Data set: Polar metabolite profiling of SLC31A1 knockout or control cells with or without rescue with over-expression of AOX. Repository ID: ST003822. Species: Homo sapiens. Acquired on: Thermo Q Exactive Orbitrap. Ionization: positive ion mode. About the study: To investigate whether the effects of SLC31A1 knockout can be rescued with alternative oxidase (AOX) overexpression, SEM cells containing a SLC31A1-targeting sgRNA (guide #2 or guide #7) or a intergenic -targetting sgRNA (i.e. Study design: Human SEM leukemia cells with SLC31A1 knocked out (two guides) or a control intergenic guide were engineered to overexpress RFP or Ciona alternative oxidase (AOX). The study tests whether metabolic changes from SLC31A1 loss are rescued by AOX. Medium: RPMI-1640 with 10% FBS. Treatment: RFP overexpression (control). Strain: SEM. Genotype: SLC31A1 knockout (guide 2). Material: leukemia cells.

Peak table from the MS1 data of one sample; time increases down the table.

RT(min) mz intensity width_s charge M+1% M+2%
3.88 270.097 8.7e4 26 - - -
3.88 904.585 4.2e4 16 - - -
3.88 261.087 4.2e4 19 - - -
3.88 438.377 4.1e4 34 - - -
3.88 144.175 4.1e4 38 - - -
3.88 501.002 3.7e4 10 - - -
3.88 289.103 3.7e4 9 - - -
3.91 257.059 1.3e5 60 - - -
3.91 844.941 6.4e4 23 - - -
3.91 356.108 5.2e4 76 - - -
3.91 446.111 4.8e4 49 - - -
3.91 262.092 4.5e4 10 - - -
3.93 146.045 7.5e4 18 - - -
3.93 158.100 5.2e4 21 - - -
3.93 228.232 4.5e4 19 - - -
3.93 147.055 4.2e4 63 - - -
3.96 214.119 6.3e4 38 - - -
3.96 127.032 4.8e4 13 - - -
3.96 224.055 3.2e4 10 - - -
3.98 127.050 4.6e4 10 - - -
3.98 791.556 4.5e4 38 - - -
3.98 246.097 3.9e4 9 - - -
4.00 843.939 1.5e5 53 - - -
4.00 164.055 8.2e4 19 - - -
4.00 168.089 6.4e4 63 - - -
4.00 257.099 5.1e4 15 - - -
4.00 156.085 4.5e4 29 - - -
4.00 172.116 4.3e4 25 - - -
4.00 90.218 4.1e4 15 - - -
4.00 90.547 3.7e4 23 - - -
4.00 179.064 3.3e4 21 - - -
4.03 744.550 5.7e4 43 - - -
4.03 341.043 5.2e4 46 - - -
4.05 414.028 1.0e5 13 - - -
4.05 365.090 7.8e4 54 - - -
4.05 809.583 5.9e4 18 - - -
4.05 137.059 5.3e4 13 - - -
4.05 175.090 5.1e4 77 - - -
4.05 836.605 4.8e4 37 - - -
4.05 750.534 3.7e4 18 - - -
